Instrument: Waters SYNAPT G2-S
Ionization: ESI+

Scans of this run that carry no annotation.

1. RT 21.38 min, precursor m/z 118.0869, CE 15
110.2341; 100

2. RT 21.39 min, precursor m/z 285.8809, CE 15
128.8718; 9
192.8702; 19
209.8746; 100
210.8712; 11
210.8773; 20
227.8855; 45
228.8869; 10
250.8993; 10
250.9058; 11
268.9087; 9

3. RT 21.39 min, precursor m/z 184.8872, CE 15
128.9120; 44
130.9138; 33
132.9036; 51
136.9056; 47
137.8544; 58
140.9612; 98
147.0759; 36
150.9149; 100
152.9143; 60
170.9790; 42

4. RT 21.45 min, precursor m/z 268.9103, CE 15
155.8925; 65
171.8620; 100
187.8566; 63
188.8546; 86
199.8540; 65
209.8778; 75
210.8832; 89
211.8767; 71
227.9302; 63
228.8890; 68

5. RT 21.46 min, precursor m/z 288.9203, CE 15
135.0663; 30
136.9218; 44
140.9590; 44
144.8672; 59
172.8626; 74
211.8662; 100
231.0798; 40
232.8233; 54
251.8727; 38
269.9534; 47

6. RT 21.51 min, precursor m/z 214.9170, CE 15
131.9627; 46
132.8779; 42
134.9003; 33
140.9076; 33
141.0104; 49
148.1114; 31
149.9085; 100
149.9132; 41
167.9138; 31
178.9649; 86

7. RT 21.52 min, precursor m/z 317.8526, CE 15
150.9181; 98
204.8964; 100
231.7574; 88
231.8406; 69
232.8266; 69
253.8608; 64
263.0624; 81
264.8699; 67
270.8435; 86
277.8233; 100

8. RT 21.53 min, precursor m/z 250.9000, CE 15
122.9312; 100
128.8723; 71
133.9131; 85
145.9304; 62
149.9088; 62
151.9245; 71
153.8434; 48
167.9151; 36
168.9124; 45
190.8591; 64

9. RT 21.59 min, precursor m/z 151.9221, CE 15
136.0166; 100

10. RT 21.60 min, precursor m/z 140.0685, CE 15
128.0588; 62
138.0160; 100

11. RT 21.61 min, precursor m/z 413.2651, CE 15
190.9035; 66
204.8320; 61
212.8874; 88
268.7934; 57
278.8280; 100
282.8125; 64
295.8126; 57
303.8309; 89
329.3221; 71
413.2631; 75

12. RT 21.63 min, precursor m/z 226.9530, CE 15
132.9018; 51
132.9068; 100
148.9224; 64
149.9037; 39
149.9296; 38
150.9107; 39
150.9161; 56
156.8905; 82
167.9164; 82
185.8823; 52

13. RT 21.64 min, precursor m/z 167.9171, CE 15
104.9481; 74
115.8099; 78
122.9687; 85
143.4301; 56
147.7304; 100
149.9056; 62

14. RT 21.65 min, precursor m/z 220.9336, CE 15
109.9706; 20
117.9071; 23
132.9027; 100
133.9119; 57
134.1704; 39
134.9016; 32
144.1812; 22
157.9281; 21
168.9251; 25
209.0619; 23

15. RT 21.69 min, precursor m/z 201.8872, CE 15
108.9724; 76
116.9290; 100
124.9679; 81
127.8865; 89
128.0605; 43
135.0887; 81
144.8680; 49
162.9438; 62
163.1255; 65
188.8591; 59

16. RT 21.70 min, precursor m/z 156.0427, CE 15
126.0943; 100

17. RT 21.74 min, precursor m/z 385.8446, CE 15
216.8202; 70
223.8510; 86
224.9083; 58
244.8740; 52
256.8214; 62
264.7985; 81
296.8554; 60
317.8524; 100
322.8318; 52
339.8367; 68

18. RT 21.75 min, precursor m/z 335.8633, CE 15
152.0002; 57
214.9445; 65
216.8348; 65
216.8775; 63
218.0714; 57
267.8073; 72
271.8487; 100
275.8566; 72
277.8625; 57
295.1925; 57

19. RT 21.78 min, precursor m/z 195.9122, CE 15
117.9320; 78
118.9215; 59
120.9475; 41
120.9544; 100
122.9531; 71
139.9640; 69
147.9160; 41
149.9404; 49
156.9655; 41
184.0826; 44

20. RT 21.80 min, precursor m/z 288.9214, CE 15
127.8865; 80
129.8772; 38
149.1048; 37
191.8872; 52
206.9015; 43
211.8727; 45
212.8711; 51
212.8870; 35
213.8691; 100
214.8271; 42

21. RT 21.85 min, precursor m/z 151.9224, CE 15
134.9406; 100

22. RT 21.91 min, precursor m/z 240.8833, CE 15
100.8812; 76
132.9010; 100
133.9106; 49
150.9161; 49
152.0650; 53
173.8706; 69
192.9129; 55
194.9174; 49
213.0708; 65
224.9144; 45

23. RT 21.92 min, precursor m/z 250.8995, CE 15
103.9557; 65
132.9010; 67
133.9117; 67
151.8681; 53
151.9176; 96
153.8684; 56
160.9228; 53
176.8997; 100
194.9126; 82
196.1028; 53

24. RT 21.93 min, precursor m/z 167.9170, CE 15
104.9571; 55
116.9305; 52
120.9538; 100
151.1975; 55

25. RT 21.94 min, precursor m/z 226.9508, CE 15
130.9118; 16
132.9049; 100
133.9148; 19
149.9066; 50
150.9080; 37
156.8904; 12
157.1764; 12
167.9196; 15
190.9301; 19
190.9354; 13

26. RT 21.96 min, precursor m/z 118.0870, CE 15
114.9353; 38
118.0859; 100

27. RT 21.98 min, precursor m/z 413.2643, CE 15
222.8487; 100
238.9721; 81
271.1274; 83
282.8102; 88
288.7908; 88
295.7848; 88
318.8661; 76
328.7964; 86
348.8795; 79
352.8649; 98

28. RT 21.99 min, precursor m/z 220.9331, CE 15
130.9054; 35
132.9029; 84
132.9080; 41
133.9113; 100
134.9032; 46
135.9095; 33
148.9065; 38
151.9221; 94
173.0837; 79
204.0764; 38

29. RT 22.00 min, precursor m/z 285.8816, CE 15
134.9072; 17
189.8315; 11
192.8714; 16
209.8697; 48
209.8738; 100
210.8730; 20
227.8858; 48
228.8876; 10
245.8888; 14
268.9111; 11

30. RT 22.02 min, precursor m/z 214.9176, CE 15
132.9033; 100
136.9091; 42
140.9163; 57
146.0713; 47
155.9745; 47
163.8615; 55
168.0810; 41
178.8985; 57
194.9581; 44
196.1265; 94

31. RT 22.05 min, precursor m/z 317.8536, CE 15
173.1953; 58
192.8355; 58
212.8487; 61
215.8276; 68
216.8562; 68
230.9158; 84
232.9168; 100
237.0173; 71
273.8877; 79
286.7710; 79

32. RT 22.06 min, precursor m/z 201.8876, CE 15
100.0135; 55
106.9532; 39
123.0914; 71
136.9729; 87
144.8723; 68
158.9258; 84
161.1318; 100
163.9192; 63
165.9091; 47
174.9532; 58

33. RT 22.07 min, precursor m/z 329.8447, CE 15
132.9034; 30
214.8335; 30
232.8321; 79
232.8409; 28
249.8281; 29
249.8340; 100
267.8376; 34
271.8350; 50
287.8531; 45
297.8500; 45

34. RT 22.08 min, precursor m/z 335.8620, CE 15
150.9188; 59
159.0226; 40
188.9207; 79
191.8234; 78
207.9005; 60
224.9097; 100
228.2276; 41
266.8500; 52
270.8937; 44
279.8625; 48

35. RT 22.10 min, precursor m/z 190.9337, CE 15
107.0486; 52
107.0538; 57
127.8864; 18
132.9012; 36
132.9063; 100
135.0442; 62
146.9075; 36
150.9141; 26
150.9186; 33
176.8036; 18

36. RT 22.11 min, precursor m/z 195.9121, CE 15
133.9136; 88
138.9543; 59
138.9660; 47
165.0685; 100
177.9235; 62
182.0947; 62
184.0634; 50

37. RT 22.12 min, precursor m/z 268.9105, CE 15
127.8875; 56
150.9155; 59
192.8735; 55
198.9281; 92
210.8762; 38
210.8851; 75
213.8789; 59
233.8648; 64
236.8681; 67
248.8108; 100

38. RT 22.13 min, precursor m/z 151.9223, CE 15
111.9690; 49
128.0550; 100

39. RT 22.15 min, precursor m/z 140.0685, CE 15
128.3291; 100

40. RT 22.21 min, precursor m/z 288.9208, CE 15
116.9302; 34
133.9710; 43
164.8723; 39
170.8654; 43
214.8262; 42
219.8837; 51
223.8737; 39
229.8730; 100
233.8549; 42
265.8633; 35

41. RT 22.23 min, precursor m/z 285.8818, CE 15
132.9057; 10
166.1084; 8
172.8632; 9
194.8677; 7
209.8724; 100
210.8804; 11
211.8631; 7
227.8818; 10
252.9021; 7
267.8606; 7

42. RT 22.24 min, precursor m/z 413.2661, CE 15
162.9385; 81
233.7787; 100
240.8754; 62
260.7943; 79
266.7978; 65
278.8315; 60
288.7957; 67
299.8641; 79
326.7993; 77
336.7584; 60

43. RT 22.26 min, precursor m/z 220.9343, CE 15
130.9135; 25
132.9028; 100
133.9116; 30
135.0451; 21
135.9097; 37
143.9033; 24
151.9201; 40
168.9246; 22
173.0805; 20
206.1028; 24

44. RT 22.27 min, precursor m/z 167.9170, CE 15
113.4733; 35
122.9552; 87
128.0781; 100

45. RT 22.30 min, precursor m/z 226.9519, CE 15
114.9475; 15
132.9059; 31
144.9276; 23
149.9085; 100
156.8935; 58
173.0933; 20
188.9081; 23
191.9306; 15
202.8128; 14
215.0832; 14

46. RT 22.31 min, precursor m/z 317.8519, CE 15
126.9178; 68
171.0967; 100
193.8216; 91
196.8182; 55
203.0665; 55
215.8501; 59
234.8416; 75
240.8761; 84
256.8448; 59
274.8907; 82

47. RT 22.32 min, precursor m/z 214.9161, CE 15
102.0451; 53
128.0473; 85
129.0737; 49
131.1756; 57
132.9084; 53
134.9438; 100
140.9185; 64
149.9069; 74
170.0732; 66
202.0836; 68

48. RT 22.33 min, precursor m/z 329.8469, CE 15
180.8923; 60
199.8313; 47
204.8363; 74
239.9063; 48
240.8761; 45
249.8325; 100
268.8753; 47
270.8511; 69
287.8526; 73
289.8386; 62

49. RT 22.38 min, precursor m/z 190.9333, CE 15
107.0506; 38
107.1100; 38
115.1069; 12
132.9041; 100
133.9044; 32
134.8923; 50
135.0348; 18
150.9128; 24
173.9340; 23
176.9081; 21

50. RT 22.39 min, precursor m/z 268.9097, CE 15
120.9529; 27
128.8974; 33
133.1580; 26
152.9793; 39
155.0739; 38
171.0968; 28
209.8734; 72
210.8831; 39
212.8823; 100
253.8990; 32

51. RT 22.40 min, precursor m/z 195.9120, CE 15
106.0385; 78
118.0402; 63
136.0497; 100
136.8975; 52
140.9611; 40
149.9082; 46
154.9077; 48
156.8907; 46
156.9771; 48
180.8485; 48

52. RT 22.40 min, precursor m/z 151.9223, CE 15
110.9526; 100

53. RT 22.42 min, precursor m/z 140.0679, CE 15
105.9659; 71
113.5273; 63
129.3330; 100

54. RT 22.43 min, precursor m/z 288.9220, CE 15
144.8646; 81
190.8815; 66
202.8891; 100
209.8763; 74
210.8704; 75
210.8839; 66
211.8653; 70
211.8714; 72
229.8732; 79
235.2894; 77

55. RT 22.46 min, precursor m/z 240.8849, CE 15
133.9132; 95
140.9590; 58
149.9081; 51
151.9233; 77
169.9335; 51
171.8629; 98
180.0250; 100
199.8614; 81
212.8966; 88
225.1180; 56

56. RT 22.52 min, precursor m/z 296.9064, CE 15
111.8919; 23
145.8993; 24
171.8593; 100
187.8730; 16
189.8688; 73
207.8817; 17
209.8735; 49
210.8749; 27
212.8903; 26
227.9007; 16

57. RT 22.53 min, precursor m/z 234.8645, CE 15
132.9052; 100
133.9058; 13
133.9129; 61
149.9068; 60
167.9136; 21
167.9193; 14
178.9358; 17
179.1095; 25
194.9010; 19
198.9273; 36

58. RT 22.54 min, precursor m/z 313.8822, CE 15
149.1323; 65
171.8581; 75
173.8331; 55
189.8704; 100
198.8359; 60
198.9052; 55
209.8715; 62
212.8392; 71
227.8810; 75
250.8378; 69

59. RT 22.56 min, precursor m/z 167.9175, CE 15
102.9730; 85
122.9579; 90
134.9457; 45
145.1147; 58
148.0130; 40
152.9598; 100
155.0732; 38

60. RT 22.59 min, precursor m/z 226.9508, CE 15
129.1459; 40
130.9253; 33
131.1606; 23
132.9043; 76
133.9019; 68
149.9054; 100
150.0393; 22
150.9113; 31
167.9176; 64
184.9525; 24

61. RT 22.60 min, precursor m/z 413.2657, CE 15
140.9586; 66
164.9355; 47
187.8366; 76
262.7690; 100
273.7844; 52
279.7537; 48
290.8013; 84
327.8071; 58
339.8308; 57
355.8070; 51

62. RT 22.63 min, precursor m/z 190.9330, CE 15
103.1047; 16
104.9569; 16
107.0515; 69
130.9213; 16
132.9028; 100
133.9030; 15
134.8918; 23
150.9160; 97
151.9165; 24
152.9122; 10

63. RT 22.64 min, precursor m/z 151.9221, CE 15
116.9332; 100

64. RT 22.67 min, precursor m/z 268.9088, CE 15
180.9202; 100
192.8709; 78
193.2299; 34
194.8720; 37
207.8599; 37
208.8836; 71
210.8859; 49
217.8810; 35
222.9164; 64
244.1631; 45

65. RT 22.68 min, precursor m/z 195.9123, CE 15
112.9556; 38
126.9473; 50
130.8999; 82
132.9550; 41
134.9393; 49
136.8981; 100
156.9606; 90

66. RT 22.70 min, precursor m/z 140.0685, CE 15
110.2429; 71
119.3331; 100
140.0694; 55

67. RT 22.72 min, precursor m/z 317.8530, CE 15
127.8637; 43
132.9048; 100
143.9115; 51
228.1813; 54
232.8269; 47
233.8382; 44
242.8966; 53
249.8830; 69
254.8755; 78
277.8250; 84

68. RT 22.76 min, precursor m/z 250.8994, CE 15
129.9005; 35
132.9044; 76
134.9219; 56
147.8987; 38
149.9028; 33
150.9149; 46
151.9263; 47
159.0093; 36
194.9093; 100
214.8946; 40

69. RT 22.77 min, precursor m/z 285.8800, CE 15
128.8751; 16
140.9561; 17
180.8499; 15
209.8727; 100
209.8774; 53
210.8712; 32
210.8810; 27
211.8726; 23
227.8865; 29
229.8715; 29

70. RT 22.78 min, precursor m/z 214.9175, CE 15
100.9912; 59
121.0929; 63
132.9037; 46
134.8907; 46
134.9038; 41
141.0103; 54
150.8991; 80
159.0221; 100
174.1070; 48
203.0815; 46

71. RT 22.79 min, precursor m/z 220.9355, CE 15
111.8934; 12
117.0692; 23
119.0875; 18
120.9547; 17
131.9188; 48
133.9120; 100
143.0708; 21
167.9195; 20
178.9110; 21
183.0906; 13

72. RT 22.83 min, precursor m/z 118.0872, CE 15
113.3486; 100

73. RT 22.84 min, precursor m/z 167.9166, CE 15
133.9030; 50
134.0624; 61
159.0737; 100

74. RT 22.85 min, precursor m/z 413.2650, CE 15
206.8667; 69
212.8621; 70
256.7679; 88
262.7755; 66
262.8003; 60
265.8045; 93
308.2641; 100
323.7750; 67
339.8329; 73
353.8138; 64

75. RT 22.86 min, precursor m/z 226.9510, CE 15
112.9037; 28
126.9902; 41
132.9021; 52
149.9075; 100
150.9160; 18
156.8888; 68
156.8942; 21
167.9142; 24
167.9188; 59
195.9022; 33

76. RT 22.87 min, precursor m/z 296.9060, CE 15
127.8851; 25
171.8588; 96
189.8659; 49
189.8708; 100
207.8778; 23
209.8716; 66
217.8599; 27
217.8706; 34
233.8599; 50
273.7225; 25

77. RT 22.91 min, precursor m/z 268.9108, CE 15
122.9515; 29
132.9041; 44
133.9005; 39
171.8596; 65
192.8734; 35
210.8729; 49
210.8806; 100
211.8646; 31
217.8729; 36
227.8846; 38

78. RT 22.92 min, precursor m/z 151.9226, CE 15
118.9214; 94
119.3352; 100
134.0152; 88

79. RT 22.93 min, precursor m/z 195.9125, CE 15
133.9068; 22
133.9536; 43
138.0806; 29
138.9579; 31
138.9672; 100
168.9235; 43
192.8665; 62

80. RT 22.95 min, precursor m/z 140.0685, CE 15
102.2995; 68
110.4035; 100
117.2818; 44

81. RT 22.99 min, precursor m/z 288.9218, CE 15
128.8747; 91
205.8698; 68
209.8734; 100
211.8769; 74
211.8869; 53
212.8694; 64
212.8838; 65
229.8761; 76
244.8989; 58
254.8735; 62

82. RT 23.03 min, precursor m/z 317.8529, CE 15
132.9009; 46
138.8521; 48
145.8974; 52
172.8695; 55
182.9257; 54
188.8286; 75
241.8773; 55
256.8817; 43
262.8620; 100
301.8421; 48

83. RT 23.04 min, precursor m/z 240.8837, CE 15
127.8867; 41
151.9138; 32
154.9022; 27
167.8711; 50
168.1083; 28
175.8661; 100
189.0107; 34
195.1565; 41
198.9341; 34
200.8544; 27

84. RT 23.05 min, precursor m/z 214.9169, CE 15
116.9318; 70
134.9460; 58
136.9038; 67
150.8973; 41
156.8604; 100
172.1113; 86
177.9898; 51
196.9069; 42
198.9114; 51
200.1062; 51

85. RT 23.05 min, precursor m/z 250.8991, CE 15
132.9037; 88
134.0709; 25
136.9050; 39
149.9072; 100
150.9168; 63
151.8949; 28
152.9227; 37
172.8672; 58
186.8775; 38
225.1651; 27

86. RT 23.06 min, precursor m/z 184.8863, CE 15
122.9551; 36
126.0943; 34
134.9668; 64
138.9656; 68
140.9682; 100
145.0756; 49
147.9585; 49
149.9055; 34
167.1754; 36
167.9166; 38

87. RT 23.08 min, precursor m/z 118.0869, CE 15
102.8552; 73
103.0349; 70
118.0885; 100

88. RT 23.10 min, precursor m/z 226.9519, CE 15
130.8984; 24
132.9019; 18
149.9061; 100
150.9082; 11
150.9131; 37
156.8883; 12
167.9169; 11
168.9259; 18
175.9139; 13
190.9398; 16

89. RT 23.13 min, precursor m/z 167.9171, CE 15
122.0809; 100
122.9579; 72
150.9162; 42
165.0712; 61

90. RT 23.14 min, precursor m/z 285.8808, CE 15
134.9433; 8
192.8683; 12
207.8758; 8
209.8732; 100
210.8755; 7
211.8705; 9
227.8852; 38
229.8717; 9
233.8566; 7
239.9474; 6

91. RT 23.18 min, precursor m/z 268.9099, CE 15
112.9018; 68
160.9194; 100
162.9106; 63
171.8578; 90
192.8734; 78
194.9104; 71
209.8746; 73
209.9037; 68
225.1894; 78
238.8647; 85

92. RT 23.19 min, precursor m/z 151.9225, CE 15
110.0357; 100
113.9614; 47

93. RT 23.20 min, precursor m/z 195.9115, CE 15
104.9604; 41
118.9249; 41
128.9100; 54
136.0480; 36
138.9637; 54
140.0692; 55
148.9158; 36
149.9070; 100
177.0762; 71
178.8117; 57

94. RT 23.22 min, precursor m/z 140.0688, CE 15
114.7112; 95
126.7416; 95
126.8035; 95
134.9540; 100

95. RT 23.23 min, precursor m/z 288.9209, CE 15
128.8975; 44
160.8656; 48
172.8634; 68
192.8702; 39
201.8370; 85
209.8747; 65
210.8754; 44
210.9462; 100
233.8382; 43
274.8794; 55

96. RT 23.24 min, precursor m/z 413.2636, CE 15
237.8633; 35
256.9020; 32
266.8040; 34
289.7472; 40
301.1432; 100
304.8011; 32
322.8219; 33
323.3045; 42
325.8438; 41
355.8162; 32

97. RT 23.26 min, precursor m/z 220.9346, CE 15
132.8985; 66
132.9058; 90
133.9159; 60
134.0977; 52
137.0582; 60
142.0687; 67
150.9171; 96
151.9200; 100
166.9206; 46
169.9277; 46

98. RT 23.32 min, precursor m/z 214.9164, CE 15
115.8986; 100
129.0704; 80
133.9131; 51
136.8911; 56
149.9056; 37
155.0601; 56
155.8602; 95
156.0768; 54
197.8725; 44

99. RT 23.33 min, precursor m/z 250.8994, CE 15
132.9051; 100
133.9078; 12
136.0602; 20
149.9057; 14
149.9135; 12
169.8736; 15
172.8605; 12
175.9314; 19
193.9038; 20
227.9743; 21

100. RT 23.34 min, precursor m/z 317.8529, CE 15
155.8631; 56
172.8576; 88
173.8724; 60
213.8799; 88
218.8271; 58
232.8283; 75
234.8716; 100
235.9128; 65
236.8575; 71
282.8245; 100

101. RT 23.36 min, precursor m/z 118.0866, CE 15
101.6754; 100
109.7747; 89

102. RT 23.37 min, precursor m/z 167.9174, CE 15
113.0050; 57
126.0905; 100
146.9971; 78

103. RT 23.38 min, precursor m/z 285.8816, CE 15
192.8698; 19
205.8321; 6
207.8776; 6
209.8744; 100
210.8774; 13
211.8750; 12
227.8789; 10
227.8831; 21
229.8729; 14
251.8992; 8

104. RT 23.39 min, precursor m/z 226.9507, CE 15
128.9115; 25
132.9064; 58
134.0751; 26
136.9090; 27
149.9037; 26
149.9080; 100
150.9123; 25
167.8731; 33
167.9121; 24
190.9373; 26

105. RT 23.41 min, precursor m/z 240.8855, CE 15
132.8983; 56
138.9608; 95
142.0197; 61
146.0559; 61
149.9083; 100
153.8649; 58
160.8752; 80
171.8677; 100
178.9299; 83
223.7919; 100

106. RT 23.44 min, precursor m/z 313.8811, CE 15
149.0239; 56
173.8735; 60
176.8917; 60
205.8392; 100
210.8766; 86
213.1652; 68
213.8345; 47
227.8827; 48
269.8388; 53
277.8287; 58

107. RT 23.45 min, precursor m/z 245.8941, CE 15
130.9081; 38
132.9035; 100
140.9093; 46
149.9077; 75
149.9265; 43
167.8658; 67
167.9174; 52
168.8853; 76
212.1619; 43
213.9438; 68

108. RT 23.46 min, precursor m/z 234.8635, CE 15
119.9015; 21
132.9049; 100
133.9118; 81
134.9038; 47
149.9044; 48
149.9111; 21
150.9133; 22
165.0365; 15
167.9138; 21
190.8935; 15

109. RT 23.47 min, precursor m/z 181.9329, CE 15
132.9049; 100
134.9470; 37
150.0553; 31

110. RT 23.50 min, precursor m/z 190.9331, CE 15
104.9466; 16
107.0486; 32
132.9048; 100
133.9030; 18
134.8902; 33
134.8961; 16
134.9038; 19
134.9470; 18
135.1324; 21
150.9137; 18

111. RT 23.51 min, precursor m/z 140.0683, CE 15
140.0678; 100

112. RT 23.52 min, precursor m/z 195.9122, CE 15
116.9316; 100
120.9538; 48
124.8965; 55
131.0614; 61
137.8927; 39
138.9521; 38
138.9638; 38
142.9661; 56
151.9220; 33
177.9256; 23

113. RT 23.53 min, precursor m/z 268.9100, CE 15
128.8747; 60
150.9349; 40
155.8587; 33
162.9179; 39
169.8711; 65
171.8577; 100
184.8598; 35
192.8715; 37
194.9152; 37
210.8807; 69

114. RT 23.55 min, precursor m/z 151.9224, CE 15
124.6431; 100
142.9872; 58
149.9510; 86

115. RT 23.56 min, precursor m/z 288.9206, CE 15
128.8719; 51
156.8888; 74
186.8426; 52
192.8747; 78
193.8733; 60
201.0479; 56
209.8716; 58
210.8791; 54
211.8685; 100
212.8679; 56

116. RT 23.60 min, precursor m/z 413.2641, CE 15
283.8125; 50
284.8102; 44
288.7824; 43
297.7912; 44
301.1435; 56
304.7592; 59
311.8354; 100
353.7604; 49
357.8457; 52
413.2641; 74

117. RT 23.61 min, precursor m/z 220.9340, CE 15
111.8799; 32
111.8939; 45
133.9118; 100
138.9651; 37
145.9160; 37
151.9223; 38
152.9097; 32
187.8349; 46
202.0758; 37
207.1071; 35

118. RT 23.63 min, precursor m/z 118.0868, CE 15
111.4596; 100
